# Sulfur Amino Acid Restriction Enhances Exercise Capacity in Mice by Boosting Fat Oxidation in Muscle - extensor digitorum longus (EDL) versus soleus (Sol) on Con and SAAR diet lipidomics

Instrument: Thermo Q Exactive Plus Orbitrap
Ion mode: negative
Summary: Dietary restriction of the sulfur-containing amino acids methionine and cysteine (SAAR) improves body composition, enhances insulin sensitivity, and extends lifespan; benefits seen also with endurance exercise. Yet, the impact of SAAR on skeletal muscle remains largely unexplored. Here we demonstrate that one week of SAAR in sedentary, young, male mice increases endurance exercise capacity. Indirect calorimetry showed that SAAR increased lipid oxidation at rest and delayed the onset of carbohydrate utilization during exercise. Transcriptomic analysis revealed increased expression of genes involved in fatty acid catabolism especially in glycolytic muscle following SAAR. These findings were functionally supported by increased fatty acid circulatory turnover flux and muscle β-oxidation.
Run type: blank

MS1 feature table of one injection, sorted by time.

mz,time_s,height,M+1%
814.601,1122,5.7e4,-
270.216,1122,4.4e4,-
759.970,1123,5.6e4,-
978.799,1123,5.1e4,-
742.995,1124,5.4e4,-
973.889,1124,4.4e4,-
313.175,1126,5.4e4,-
992.815,1126,5.2e4,-
312.299,1126,4.9e4,-
273.063,1126,3.6e4,-
445.244,1127,3.7e4,-
411.348,1127,3.4e4,-
720.355,1129,5.1e4,-
935.875,1129,4.4e4,-
285.008,1129,4.1e4,-
343.213,1129,3.9e4,-
327.218,1129,3.6e4,-
753.661,1130,4.9e4,-
415.197,1130,4.8e4,-
728.533,1130,4.5e4,-
341.270,1130,4.3e4,-
537.489,1130,4.0e4,-
581.392,1130,3.8e4,-
761.927,1131,4.8e4,-
768.379,1131,4.7e4,-
270.216,1131,4.2e4,-
297.869,1131,4.1e4,-
381.231,1133,4.7e4,-
239.129,1133,4.6e4,-
245.984,1133,4.0e4,-
742.666,1134,5.1e4,-
259.155,1134,4.7e4,-
255.124,1134,4.6e4,-
343.176,1134,3.6e4,-
721.028,1136,4.8e4,-
694.557,1136,4.7e4,-
490.147,1136,4.6e4,-
722.650,1136,4.4e4,-
310.177,1136,4.2e4,-
957.957,1136,4.1e4,-
355.112,1137,5.1e4,-
447.224,1137,3.6e4,-
313.130,1138,4.6e4,-
690.962,1138,3.8e4,-
414.158,1138,3.7e4,-
454.172,1138,3.5e4,-
855.615,1140,5.2e4,-
985.772,1140,5.1e4,-
383.316,1140,5.0e4,-
461.239,1140,4.8e4,-
441.251,1140,4.0e4,-
491.317,1141,5.3e4,-
892.519,1143,5.2e4,-
766.614,1143,4.8e4,-
835.299,1143,4.5e4,-
297.135,1143,4.4e4,-
289.993,1143,3.7e4,-
311.150,1144,5.7e4,-
763.272,1144,4.8e4,-
200.950,1144,4.8e4,-
941.856,1145,5.8e4,-
734.570,1145,5.8e4,-
804.293,1145,5.7e4,-
267.144,1145,5.5e4,-
734.942,1145,5.0e4,-
653.611,1145,4.8e4,-
567.297,1145,3.5e4,-
631.470,1147,5.6e4,-
978.799,1147,5.3e4,-
299.114,1147,4.6e4,-
300.968,1150,5.8e4,-
661.917,1150,4.6e4,-
524.333,1150,4.1e4,-
754.583,1151,5.3e4,-
307.158,1151,4.0e4,-
803.651,1151,3.9e4,-
277.145,1152,5.6e4,-
832.559,1152,5.4e4,-
734.954,1152,4.4e4,-
443.261,1152,4.2e4,-
806.761,1154,5.6e4,-
331.176,1154,5.3e4,-
204.940,1154,5.1e4,-
381.231,1154,4.8e4,-
731.693,1154,4.2e4,-
455.203,1154,3.7e4,-
689.719,1155,5.1e4,-
892.518,1155,4.9e4,-
405.213,1155,4.8e4,-
488.150,1157,5.5e4,-
747.541,1157,5.5e4,-
911.818,1157,5.3e4,-
821.562,1157,5.0e4,-
439.379,1157,4.9e4,-
980.887,1157,4.8e4,-
945.790,1157,4.7e4,-
475.255,1157,4.7e4,-
228.205,1157,4.5e4,-
201.077,1157,4.4e4,-
646.954,1158,5.7e4,-
763.265,1158,4.0e4,-
371.171,1161,5.3e4,-
415.197,1161,4.3e4,-
383.317,1161,4.1e4,-
757.708,1162,5.6e4,-
255.124,1162,4.6e4,-
270.252,1164,5.5e4,-
978.799,1165,5.7e4,-
341.206,1165,5.3e4,-
240.981,1165,5.2e4,-
301.202,1165,4.7e4,-
263.129,1165,4.1e4,-
283.155,1165,3.7e4,-
720.355,1166,5.6e4,-
663.631,1166,5.3e4,-
736.226,1166,5.3e4,-
283.118,1166,5.1e4,-
479.254,1166,4.9e4,-
401.181,1166,4.8e4,-
709.646,1166,4.6e4,-
433.208,1168,5.0e4,-
255.087,1168,4.9e4,-
213.077,1168,4.9e4,-
234.158,1169,5.3e4,-
270.215,1169,5.1e4,-
343.140,1169,4.9e4,-
331.140,1171,5.4e4,-
447.223,1171,5.3e4,-
653.611,1171,5.2e4,-
257.176,1171,4.7e4,-
455.202,1172,5.3e4,-
758.650,1172,5.3e4,-
432.953,1172,4.6e4,-
477.234,1172,4.0e4,-
327.254,1174,4.9e4,-
277.217,1175,5.1e4,-
242.961,1175,4.3e4,-
223.134,1176,5.5e4,-
763.273,1176,4.9e4,-
289.129,1176,4.4e4,-
722.650,1178,5.2e4,-
396.393,1178,5.0e4,-
855.615,1178,4.8e4,-
204.904,1178,4.8e4,-
911.521,1179,5.5e4,-
295.264,1179,5.5e4,-
243.087,1179,5.5e4,-
475.000,1179,5.2e4,-
297.135,1179,4.8e4,-
506.204,1181,5.8e4,-
401.218,1181,5.5e4,-
299.114,1181,5.3e4,-
433.140,1181,5.1e4,-
474.964,1181,4.1e4,-
577.593,1182,5.5e4,-
213.113,1182,5.4e4,-
745.283,1182,4.8e4,-
371.171,1182,4.7e4,-
225.113,1182,4.3e4,-
339.145,1182,4.3e4,-
439.379,1183,5.8e4,-
497.215,1183,5.3e4,-
834.330,1183,5.1e4,-
454.172,1183,4.7e4,-
836.808,1183,4.5e4,-
270.252,1185,5.3e4,-
269.140,1186,5.6e4,-
240.981,1186,5.4e4,-
239.202,1186,5.3e4,-
405.213,1186,5.3e4,-
805.646,1186,4.7e4,-
283.155,1186,4.3e4,-
438.177,1186,4.0e4,-
503.229,1186,3.8e4,-
697.590,1188,5.4e4,-
415.234,1188,5.2e4,-
371.207,1189,5.7e4,-
433.140,1189,4.4e4,-
791.636,1190,5.4e4,-
313.130,1190,5.3e4,-
936.879,1190,5.0e4,-
599.528,1190,4.8e4,-
269.103,1190,4.6e4,-
454.209,1190,4.2e4,-
814.601,1192,5.0e4,-
978.907,1192,4.4e4,-
519.280,1193,5.1e4,-
911.818,1193,5.1e4,-
769.350,1195,5.5e4,-
312.299,1195,5.2e4,-
821.562,1195,4.1e4,-
213.113,1196,5.4e4,-
871.624,1196,4.7e4,-
454.171,1197,5.3e4,-
423.233,1197,5.0e4,-
719.344,1199,5.7e4,-
834.330,1199,5.1e4,-
228.205,1199,5.0e4,-
385.187,1199,5.0e4,-
201.077,1199,4.9e4,-
401.181,1199,4.7e4,-
487.255,1199,4.6e4,-
219.175,1199,4.4e4,-
277.217,1199,4.4e4,-
597.401,1199,4.0e4,-
447.224,1200,5.8e4,-
445.244,1200,5.6e4,-
330.919,1200,5.3e4,-
418.195,1200,5.2e4,-
259.082,1200,5.2e4,-
473.239,1200,5.2e4,-
310.177,1200,5.2e4,-
761.932,1200,5.1e4,-
375.166,1200,5.0e4,-
289.129,1200,4.1e4,-
240.981,1202,5.8e4,-
383.317,1202,5.3e4,-
382.377,1202,5.2e4,-
269.103,1202,5.0e4,-
329.124,1202,4.7e4,-
495.216,1202,4.5e4,-
417.322,1203,5.3e4,-
297.171,1203,5.1e4,-
271.192,1203,5.0e4,-
271.082,1204,5.4e4,-
489.272,1204,5.2e4,-
720.352,1204,4.5e4,-
948.898,1206,4.5e4,-
769.350,1206,4.4e4,-
389.218,1206,4.4e4,-
325.311,1207,5.6e4,-
803.652,1210,5.5e4,-
834.603,1210,5.2e4,-
742.331,1211,5.4e4,-
770.362,1211,5.0e4,-
234.158,1213,5.6e4,-
270.252,1213,5.2e4,-
552.341,1213,4.8e4,-
804.449,1213,4.3e4,-
307.158,1214,5.4e4,-
433.208,1214,5.1e4,-
425.257,1214,4.0e4,-
341.206,1216,5.3e4,-
371.171,1216,4.9e4,-
396.393,1216,4.7e4,-
445.208,1216,4.6e4,-
310.177,1217,5.7e4,-
285.171,1217,5.6e4,-
285.098,1217,5.5e4,-
479.254,1218,5.8e4,-
273.171,1218,5.1e4,-
697.590,1218,5.0e4,-
204.904,1218,4.5e4,-
355.286,1218,4.0e4,-
387.166,1220,5.2e4,-
443.228,1220,5.1e4,-
339.145,1220,5.0e4,-
493.265,1220,3.8e4,-
796.412,1221,5.6e4,-
820.653,1221,5.5e4,-
519.280,1221,5.0e4,-
763.272,1221,4.9e4,-
219.175,1221,4.9e4,-
745.281,1221,4.8e4,-
992.815,1221,4.7e4,-
451.452,1221,4.7e4,-
497.216,1221,4.5e4,-
880.506,1221,4.5e4,-
383.317,1223,4.9e4,-
312.299,1224,4.9e4,-
239.093,1224,4.7e4,-
427.234,1224,4.7e4,-
802.847,1224,4.4e4,-
405.287,1225,5.0e4,-
694.556,1225,4.2e4,-
401.182,1228,5.1e4,-
269.140,1228,5.1e4,-
242.997,1228,4.1e4,-
597.401,1230,4.3e4,-
329.124,1231,5.0e4,-
234.158,1231,3.9e4,-
475.001,1232,5.6e4,-
495.216,1232,5.3e4,-
409.405,1234,4.5e4,-
697.638,1235,5.6e4,-
449.239,1235,4.7e4,-
660.918,1237,5.8e4,-
275.150,1238,4.3e4,-
478.939,1238,4.1e4,-
734.940,1239,4.7e4,-
297.171,1239,4.6e4,-
405.287,1239,4.4e4,-
566.128,1239,4.4e4,-
701.582,1239,4.3e4,-
519.280,1241,5.7e4,-
727.530,1241,4.0e4,-
519.149,1242,5.6e4,-
552.341,1242,4.6e4,-
213.113,1242,4.5e4,-
701.334,1242,4.4e4,-
317.124,1244,5.5e4,-
843.891,1248,4.8e4,-
439.379,1248,4.6e4,-
769.350,1249,4.9e4,-
665.967,1249,3.9e4,-
297.135,1251,4.7e4,-
814.601,1251,4.3e4,-
498.171,1253,4.5e4,-
